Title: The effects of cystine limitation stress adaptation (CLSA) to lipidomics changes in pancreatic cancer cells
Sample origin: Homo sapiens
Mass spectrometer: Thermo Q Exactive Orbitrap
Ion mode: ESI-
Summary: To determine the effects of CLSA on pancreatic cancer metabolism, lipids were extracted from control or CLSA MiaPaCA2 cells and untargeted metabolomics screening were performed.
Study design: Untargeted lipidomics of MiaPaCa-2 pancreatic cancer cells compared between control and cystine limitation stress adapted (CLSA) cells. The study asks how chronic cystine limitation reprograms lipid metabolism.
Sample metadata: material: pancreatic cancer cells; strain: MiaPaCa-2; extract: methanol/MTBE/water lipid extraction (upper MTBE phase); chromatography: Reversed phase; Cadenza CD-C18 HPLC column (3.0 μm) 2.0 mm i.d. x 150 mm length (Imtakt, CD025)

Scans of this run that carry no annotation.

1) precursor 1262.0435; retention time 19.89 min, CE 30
259.2433	8
303.2332	100
304.2361	4
420.2891	7
438.2995	16
724.5321	4

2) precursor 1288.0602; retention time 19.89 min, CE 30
285.2587	5
329.2490	100
330.2524	44
420.2895	8
438.2994	16
439.3029	8
751.5542	4

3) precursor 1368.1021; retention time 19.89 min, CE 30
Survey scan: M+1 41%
281.2487	100
282.2525	3
506.3262	4
770.5759	5

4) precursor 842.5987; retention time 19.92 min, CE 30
168.0440	3
255.2333	100
256.2369	4
269.2485	14
281.2490	4
293.2483	3
305.2489	69
306.2526	19
307.2558	9
319.2644	42

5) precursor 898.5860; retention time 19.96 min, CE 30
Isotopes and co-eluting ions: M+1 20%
112.9867	100
281.2487	7

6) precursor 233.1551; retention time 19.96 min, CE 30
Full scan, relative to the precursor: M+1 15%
83.0508	1
233.1550	100

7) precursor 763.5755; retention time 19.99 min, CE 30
69.9505	11
87.9200	10
107.0210	11
166.0213	13
183.9343	12
186.1930	13
253.2180	100
254.2211	54
255.2325	13
256.9855	14
270.1670	11
328.6667	11
329.2506	15
344.9225	11
582.5546	16

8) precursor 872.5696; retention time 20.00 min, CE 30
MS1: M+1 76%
87.0093	4
112.9867	100

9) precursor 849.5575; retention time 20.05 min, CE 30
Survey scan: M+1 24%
61.9883	6
78.9594	25
89.0251	21
115.0325	4
152.9968	41
190.0047	5
223.0018	26
241.0122	100
243.2651	5
255.2332	82
269.2485	34
281.2492	42
295.2646	80
297.0381	8
372.1897	5
431.2584	7
454.1346	6
535.0517	5
540.5400	5
577.4270	5
603.9058	6
611.3232	6
849.5568	12

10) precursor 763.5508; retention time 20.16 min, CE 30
78.9593	12
101.0680	14
124.8454	11
168.0432	13
216.7991	10
245.8513	13
253.2175	100
254.2208	47
255.2311	11
296.2676	18
327.2334	20
328.2361	17
329.2482	26
330.2526	56
452.3147	15
537.3227	11

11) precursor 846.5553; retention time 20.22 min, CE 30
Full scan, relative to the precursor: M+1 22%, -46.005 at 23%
112.9867	100

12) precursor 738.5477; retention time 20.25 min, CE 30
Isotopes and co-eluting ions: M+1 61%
259.2429	9
303.2333	100
317.2489	6
331.2645	26
434.3020	8
452.3156	21

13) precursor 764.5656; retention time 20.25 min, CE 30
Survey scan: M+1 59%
253.2176	6
254.2212	7
285.2588	8
303.2329	7
329.2490	100
434.3050	7
452.3153	19

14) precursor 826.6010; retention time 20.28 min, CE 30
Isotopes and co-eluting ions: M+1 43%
78.9594	4
152.9969	12
259.2438	3
281.2487	4
303.2334	100
305.2484	9
321.2814	4
462.3391	3
480.3466	16

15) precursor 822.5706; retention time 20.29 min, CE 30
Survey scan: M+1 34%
61.9882	8
78.9594	35
89.0251	6
405.2780	100
423.2887	19

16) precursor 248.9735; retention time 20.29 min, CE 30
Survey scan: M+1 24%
70.1097	2
228.9895	1
248.9735	100

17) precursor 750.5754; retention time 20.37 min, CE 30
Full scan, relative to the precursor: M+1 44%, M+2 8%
227.2021	4
241.2177	100
255.2332	25
301.2175	7
305.2489	12
329.2489	6
448.3205	4
466.3309	9

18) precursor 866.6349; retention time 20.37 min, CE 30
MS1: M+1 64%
287.2742	3
331.2646	100
332.2679	6
474.3362	5
492.3463	13

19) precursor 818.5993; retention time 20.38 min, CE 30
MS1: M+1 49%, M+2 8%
112.9867	9
168.0439	5
224.0701	3
241.2177	4
269.2487	85
270.2519	4
281.2487	100
282.2520	5
303.2333	4
309.2803	7
329.2489	11

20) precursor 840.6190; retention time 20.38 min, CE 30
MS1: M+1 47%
78.9593	4
152.9967	7
283.2642	5
284.2676	5
305.2491	5
331.2646	100
332.2679	5
448.3205	3
466.3312	11

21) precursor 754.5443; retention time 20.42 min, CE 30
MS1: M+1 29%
80.0231	3
101.0080	3
107.1314	3
140.0125	5
164.8231	3
196.0384	4
227.7555	3
255.2333	18
269.2486	30
281.2487	4
305.2489	100
306.2521	15
307.2554	3
319.2645	16
411.1349	4
695.5984	3
744.0648	3

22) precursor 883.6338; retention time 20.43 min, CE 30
103.1014	5
110.0777	6
158.0216	5
168.0440	8
185.9574	5
192.2037	5
198.9434	6
224.0698	6
253.2180	6
254.2213	6
279.2332	24
280.2358	8
281.2489	100
282.2518	60
308.2681	5
333.2804	56
334.2844	36
639.9642	6
640.8013	6
758.7534	6
762.8206	6
810.9187	6

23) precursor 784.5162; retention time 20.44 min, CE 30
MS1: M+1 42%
65.0300	6
76.9951	5
104.0758	6
111.9607	6
190.1225	5
231.8392	5
235.7761	6
255.2332	90
281.2489	100
323.9006	5
530.3912	6
612.5296	7

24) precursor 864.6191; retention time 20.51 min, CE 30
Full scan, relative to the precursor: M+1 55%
78.9595	8
152.9968	4
227.8196	3
229.1962	12
241.0117	7
281.2490	5
283.2433	69
283.2644	9
303.2335	9
327.2332	100
328.2364	8
476.3511	16
494.3621	54

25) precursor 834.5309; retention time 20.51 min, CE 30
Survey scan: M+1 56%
78.9594	3
140.0127	7
196.0384	6
259.2427	9
280.2361	7
283.2644	58
284.2676	5
303.2333	100
480.3095	3

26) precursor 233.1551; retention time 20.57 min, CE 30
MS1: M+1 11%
83.0507	2
233.1550	100

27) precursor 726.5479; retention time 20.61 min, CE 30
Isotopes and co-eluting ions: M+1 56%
305.2489	100
306.2522	4
420.2895	4
438.2993	9

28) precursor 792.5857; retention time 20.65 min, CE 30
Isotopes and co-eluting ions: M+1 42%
168.0439	4
241.2178	3
255.2332	77
269.2487	100
270.2520	4
283.2644	15
329.2490	18
480.3097	3

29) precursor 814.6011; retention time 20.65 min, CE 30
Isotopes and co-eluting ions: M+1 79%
78.9594	10
152.9967	24
281.2488	83
305.2489	100
309.2802	35
466.3315	10
490.3311	5

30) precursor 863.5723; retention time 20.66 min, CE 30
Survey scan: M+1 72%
78.9594	24
96.9706	4
152.9967	40
223.0016	22
227.7658	4
241.0124	100
255.2332	74
259.0222	9
281.2487	36
283.2645	38
297.0383	11
309.2803	86
391.2258	8
419.2567	10
445.2723	18
553.2780	9
581.3099	10
607.3259	11
863.5718	34
